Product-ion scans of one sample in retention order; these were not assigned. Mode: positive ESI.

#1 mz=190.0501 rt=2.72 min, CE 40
BIG PEAKS, over 20%:
55.935,71.930,72.938,90.948,102.948,105.935,123.946,130.979,145.966,148.990,149.961,162.055,163.977,175.977,190.050
MID-SIZE PEAKS, 5 to 20%:
56.943,70.959,73.946,74.953,89.940,104.964,107.951,108.959,114.984,116.964,118.943,120.958,131.987,132.995,135.945,144.102,144.958,158.974,167.972,176.985
SMALL PEAKS, up to 5%:
125.961

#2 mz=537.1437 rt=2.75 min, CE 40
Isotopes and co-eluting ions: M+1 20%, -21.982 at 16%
BIG PEAKS, over 20%:
282.278,300.980,537.143
MID-SIZE PEAKS, 5 to 20%:
109.093,281.296,324.054,472.353,520.755

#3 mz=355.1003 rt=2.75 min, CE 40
BIG PEAKS, over 20%:
216.148,216.174,300.974,355.105
MID-SIZE PEAKS, 5 to 20%:
50.951,66.960,91.058,254.313,263.233,278.309

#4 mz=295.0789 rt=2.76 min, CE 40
BIG PEAKS, over 20%:
180.889,190.872,208.883,216.158,218.869,220.883,226.894,236.878,295.079
MID-SIZE PEAKS, 5 to 20%:
55.935,72.938,84.960,183.913,197.890,201.865,204.964,205.034,209.885,215.902,216.109,216.202,219.871,224.879,246.861,248.877,250.896,253.881,254.889,262.894,263.903,264.873,268.904,276.873,276.907,277.146,280.867

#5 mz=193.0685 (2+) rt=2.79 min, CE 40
BIG PEAKS, over 20%:
56.050,90.948,118.943,132.979,136.062,136.953,150.990,156.981,164.985,170.065,174.992,178.957,216.474
MID-SIZE PEAKS, 5 to 20%:
55.935,56.966,72.938,74.953,84.960,88.022,102.948,102.969,105.070,128.986,133.065,135.946,146.060,146.967,146.996,148.990,149.961,161.060,165.008,170.567,175.977,178.983,284.080

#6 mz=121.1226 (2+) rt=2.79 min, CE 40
BIG PEAKS, over 20%:
84.960,97.008,111.023,215.540
MID-SIZE PEAKS, 5 to 20%:
53.377,55.935,57.935,58.943,60.184,62.390,71.930,73.945,75.788,78.998,84.547,88.953,91.941,92.949,95.532,200.686

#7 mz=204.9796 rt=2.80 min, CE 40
BIG PEAKS, over 20%:
58.066
MID-SIZE PEAKS, 5 to 20%:
187.009
SMALL PEAKS, up to 5%:
190.997

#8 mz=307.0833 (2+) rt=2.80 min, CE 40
BIG PEAKS, over 20%:
76.022,84.045,130.050,162.023,179.049,218.386,231.044,244.118,272.114,290.122
MID-SIZE PEAKS, 5 to 20%:
62.345,67.055,72.938,76.040,116.017,131.045,177.034,206.891,207.968,216.874,226.109,233.060,262.128,274.880,275.569,355.072

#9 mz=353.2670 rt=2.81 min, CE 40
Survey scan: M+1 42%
BIG PEAKS, over 20%:
74.886,97.029,215.161,215.198,215.237,272.066,300.959,314.817,353.267

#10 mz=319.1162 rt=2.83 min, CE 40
BIG PEAKS, over 20%:
72.938,86.097,157.047,217.222,221.019,273.093,275.126,300.962
MID-SIZE PEAKS, 5 to 20%:
104.948,130.999,142.016,144.031,160.025,161.035,162.999,174.992,191.049,217.196,218.867,223.058

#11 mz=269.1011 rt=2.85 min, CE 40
BIG PEAKS, over 20%:
136.062,137.066
MID-SIZE PEAKS, 5 to 20%:
110.072

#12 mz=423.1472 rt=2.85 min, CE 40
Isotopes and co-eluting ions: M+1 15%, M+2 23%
BIG PEAKS, over 20%:
423.147
MID-SIZE PEAKS, 5 to 20%:
300.949
SMALL PEAKS, up to 5%:
55.041,153.975,280.025,300.983,386.727,395.421

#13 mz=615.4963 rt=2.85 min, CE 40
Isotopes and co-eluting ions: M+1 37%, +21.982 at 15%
BIG PEAKS, over 20%:
213.993,214.019,300.958,615.492
MID-SIZE PEAKS, 5 to 20%:
115.114,396.887,435.235,495.702,562.068

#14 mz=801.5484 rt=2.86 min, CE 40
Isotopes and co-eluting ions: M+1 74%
BIG PEAKS, over 20%:
135.062,300.946,301.000,526.604,709.235,728.298,801.554

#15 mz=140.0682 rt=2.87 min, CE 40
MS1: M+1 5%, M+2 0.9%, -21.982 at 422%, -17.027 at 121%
BIG PEAKS, over 20%:
65.913,68.927,91.089,125.024

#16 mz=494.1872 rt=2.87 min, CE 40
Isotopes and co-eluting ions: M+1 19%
BIG PEAKS, over 20%:
108.081,152.071,170.081,300.973,332.135,494.185
MID-SIZE PEAKS, 5 to 20%:
124.076,134.060,136.076,428.459

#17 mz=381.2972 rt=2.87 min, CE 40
BIG PEAKS, over 20%:
88.984,214.832,214.843,214.878,300.951,381.299
MID-SIZE PEAKS, 5 to 20%:
51.985,53.044,115.999,214.801

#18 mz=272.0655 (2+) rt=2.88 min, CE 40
BIG PEAKS, over 20%:
55.935,73.029,97.029,98.976,146.023,158.013,158.997,176.023,182.033,183.913,191.039,200.045,202.912,203.884,213.924,216.485,216.511,216.892,230.907,257.877,258.902,263.061,272.066,300.978
MID-SIZE PEAKS, 5 to 20%:
57.034,62.379,85.029,140.003,156.042,170.997,219.017,234.901,243.990,253.883,259.874,262.023

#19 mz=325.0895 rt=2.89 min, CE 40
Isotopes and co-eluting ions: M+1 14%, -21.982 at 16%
BIG PEAKS, over 20%:
325.090
MID-SIZE PEAKS, 5 to 20%:
70.950,97.029,151.039,300.950,300.985,310.900

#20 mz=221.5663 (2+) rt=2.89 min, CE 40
BIG PEAKS, over 20%:
58.066,158.060,175.087
MID-SIZE PEAKS, 5 to 20%:
104.107,130.065,132.044,148.076,157.076,176.093
SMALL PEAKS, up to 5%:
160.076

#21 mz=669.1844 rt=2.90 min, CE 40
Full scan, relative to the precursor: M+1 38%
BIG PEAKS, over 20%:
91.640,103.583,135.316,221.579,221.601,272.555,300.955,301.004,401.590

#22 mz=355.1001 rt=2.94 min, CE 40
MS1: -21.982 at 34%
BIG PEAKS, over 20%:
140.010,215.155,215.197,300.954,355.101

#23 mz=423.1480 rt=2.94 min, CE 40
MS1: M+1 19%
BIG PEAKS, over 20%:
423.147
MID-SIZE PEAKS, 5 to 20%:
218.131,300.963
SMALL PEAKS, up to 5%:
53.933,87.996,135.999,261.095,281.983,394.145,419.747

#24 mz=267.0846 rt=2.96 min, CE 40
BIG PEAKS, over 20%:
136.062

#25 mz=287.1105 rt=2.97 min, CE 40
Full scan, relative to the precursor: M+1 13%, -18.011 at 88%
BIG PEAKS, over 20%:
216.776,287.110
MID-SIZE PEAKS, 5 to 20%:
81.034,208.883,216.803,261.890
SMALL PEAKS, up to 5%:
55.935,174.974

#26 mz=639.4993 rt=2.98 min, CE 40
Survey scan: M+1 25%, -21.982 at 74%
BIG PEAKS, over 20%:
215.953,300.973,639.497
MID-SIZE PEAKS, 5 to 20%:
97.862,155.819,311.196

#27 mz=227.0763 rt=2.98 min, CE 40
BIG PEAKS, over 20%:
55.935,84.081,183.912,201.923
MID-SIZE PEAKS, 5 to 20%:
130.982,144.997,167.070,168.926,169.933,184.970,185.028,185.929,186.936,187.045,196.920,203.939,209.928,213.922,219.933
SMALL PEAKS, up to 5%:
86.061,90.977,217.863,227.075

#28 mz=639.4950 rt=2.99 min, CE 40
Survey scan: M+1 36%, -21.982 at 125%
BIG PEAKS, over 20%:
215.938,215.963,300.952,639.493
MID-SIZE PEAKS, 5 to 20%:
56.998,267.999,540.633

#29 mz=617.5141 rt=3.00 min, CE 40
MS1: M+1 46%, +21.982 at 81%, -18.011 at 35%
BIG PEAKS, over 20%:
217.167,300.973,617.514
MID-SIZE PEAKS, 5 to 20%:
173.079,543.198

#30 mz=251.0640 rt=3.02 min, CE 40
BIG PEAKS, over 20%:
136.062
MID-SIZE PEAKS, 5 to 20%:
84.960,135.016,162.078,162.954,192.065,208.883,222.975,251.064
SMALL PEAKS, up to 5%:
72.938,190.873

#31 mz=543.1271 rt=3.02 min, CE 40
BIG PEAKS, over 20%:
300.974,543.129
MID-SIZE PEAKS, 5 to 20%:
222.219,381.078

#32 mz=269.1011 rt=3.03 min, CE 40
BIG PEAKS, over 20%:
136.062,137.066
SMALL PEAKS, up to 5%:
110.072

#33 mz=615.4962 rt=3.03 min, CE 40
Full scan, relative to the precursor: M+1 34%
BIG PEAKS, over 20%:
217.206,300.948,300.981,615.495
MID-SIZE PEAKS, 5 to 20%:
117.088,162.053,217.232,251.272,276.710,402.820,410.222

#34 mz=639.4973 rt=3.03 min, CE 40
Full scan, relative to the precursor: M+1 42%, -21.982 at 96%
BIG PEAKS, over 20%:
215.279,639.488
MID-SIZE PEAKS, 5 to 20%:
58.326,62.396,63.732,64.805,88.412,89.391,90.240,118.501,276.596,300.980,395.949

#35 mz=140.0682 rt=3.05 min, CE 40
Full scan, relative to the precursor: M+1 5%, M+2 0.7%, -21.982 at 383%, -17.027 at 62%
BIG PEAKS, over 20%:
62.373,71.723,100.037,137.139,138.210

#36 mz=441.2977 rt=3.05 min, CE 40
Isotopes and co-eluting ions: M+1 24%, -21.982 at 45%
BIG PEAKS, over 20%:
55.060,300.940,300.981,441.296
MID-SIZE PEAKS, 5 to 20%:
66.933,328.072

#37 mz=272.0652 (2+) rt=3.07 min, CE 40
BIG PEAKS, over 20%:
55.935,85.029,98.976,182.034,183.912,191.039,200.044,202.912,203.884,213.924,216.385,216.892,253.956,258.900,259.874,261.028,272.065,300.950
MID-SIZE PEAKS, 5 to 20%:
57.034,57.071,62.380,73.029,84.960,97.029,119.018,146.023,156.042,161.028,170.997,188.896,205.901,221.894,230.907,257.877,263.060,300.986

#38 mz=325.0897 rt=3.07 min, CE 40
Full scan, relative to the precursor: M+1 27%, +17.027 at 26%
BIG PEAKS, over 20%:
325.090
MID-SIZE PEAKS, 5 to 20%:
223.077,233.061,300.973,304.962

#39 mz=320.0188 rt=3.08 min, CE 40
BIG PEAKS, over 20%:
72.938,86.097,90.948,117.154,221.020,222.022,223.016,226.895,234.989,300.958,320.018

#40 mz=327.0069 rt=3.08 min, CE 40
BIG PEAKS, over 20%:
86.097,251.848,300.356,300.957

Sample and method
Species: Triticum aestivum
Acquired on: Thermo Q Exactive HF-X Orbitrap
This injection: strain: Zhoumai 22; extract: 80% methanol; material: grain; method: positive polarity, C18; cultivar: ZM22; chromatography: Reversed phase; Thermo Hypersil GOLD C18 (100 x 2.1mm, 1.9um)
Study: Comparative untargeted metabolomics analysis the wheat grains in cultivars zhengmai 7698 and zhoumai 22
